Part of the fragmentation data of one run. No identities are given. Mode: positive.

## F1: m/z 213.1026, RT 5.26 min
84.0820 ... 5
109.0757 ... 8
122.0835 ... 14
145.0764 ... 12
165.1381 ... 19
185.1076 ... 13
213.1021 ... 100

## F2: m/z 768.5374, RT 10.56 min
376.2592 ... 100
393.2854 ... 34
398.2410 ... 51
582.8577 ... 4

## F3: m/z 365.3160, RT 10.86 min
95.0604 ... 3
110.0711 ... 45
156.0764 ... 19
365.3163 ... 100

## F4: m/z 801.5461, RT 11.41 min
156.0779 ... 5
392.2927 ... 13
701.5291 ... 15
801.5457 ... 100

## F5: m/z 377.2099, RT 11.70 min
93.0445 ... 5
110.0714 ... 100
156.0766 ... 42

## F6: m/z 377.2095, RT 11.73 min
81.0701 ... 4
110.0712 ... 100
156.0768 ... 48
223.2049 ... 11

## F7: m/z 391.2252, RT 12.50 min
83.0607 ... 5
95.0609 ... 4
110.0713 ... 100
156.0766 ... 41

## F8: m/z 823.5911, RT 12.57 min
168.1019 ... 51
185.1289 ... 30
267.1342 ... 67
285.1450 ... 99
322.3101 ... 10
339.3383 ... 18
421.3439 ... 21
469.2664 ... 34
539.4540 ... 13
823.5907 ... 100

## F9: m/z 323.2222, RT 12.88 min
137.0594 ... 10
221.1529 ... 100

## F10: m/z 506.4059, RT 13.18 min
73.0290 ... 2
104.1071 ... 100
132.1015 ... 17
506.4042 ... 61

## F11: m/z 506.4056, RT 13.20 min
104.1069 ... 100
132.1019 ... 19
137.0458 ... 2
506.4042 ... 56

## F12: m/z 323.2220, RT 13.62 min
72.0810 ... 5
118.0861 ... 7
179.1062 ... 100
305.2107 ... 73
323.2199 ... 22

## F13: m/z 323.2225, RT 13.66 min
72.0811 ... 5
118.0856 ... 5
179.1065 ... 100
305.2115 ... 60
323.2210 ... 15

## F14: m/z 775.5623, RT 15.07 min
104.0527 ... 2
120.0804 ... 54
150.0580 ... 6
166.0858 ... 100
167.0891 ... 9
205.1946 ... 2
386.2713 ... 5
388.2838 ... 76

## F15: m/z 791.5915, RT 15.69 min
188.0673 ... 4
390.2972 ... 100
422.2691 ... 12
424.2814 ... 100

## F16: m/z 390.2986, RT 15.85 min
95.0846 ... 1
120.0805 ... 14
166.0860 ... 12
390.2965 ... 100

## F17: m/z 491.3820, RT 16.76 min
116.0704 ... 76
140.0690 ... 5
378.2984 ... 8
489.3657 ... 17
491.3808 ... 100

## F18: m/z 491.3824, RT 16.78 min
116.0704 ... 100
378.2973 ... 5
489.3669 ... 16
491.3808 ... 92

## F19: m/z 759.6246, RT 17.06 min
70.0651 ... 20
130.0860 ... 89
320.2949 ... 3
380.3156 ... 100

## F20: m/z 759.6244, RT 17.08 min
70.0651 ... 22
130.0860 ... 99
320.2950 ... 3
380.3157 ... 100

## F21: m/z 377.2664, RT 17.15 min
70.0651 ... 48
130.0860 ... 100
320.2932 ... 6

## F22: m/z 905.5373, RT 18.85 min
86.0963 ... 16
169.0964 ... 8
204.0975 ... 28
332.1599 ... 10
460.2184 ... 8
535.2507 ... 34
587.3517 ... 9
622.8698 ... 8
880.5278 ... 8
905.5351 ... 100

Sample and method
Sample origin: Pseudoalteromonas
Mass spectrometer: impact II
Strain: Cnat-2-18
Medium: agar
Extract: Lyophilized
Data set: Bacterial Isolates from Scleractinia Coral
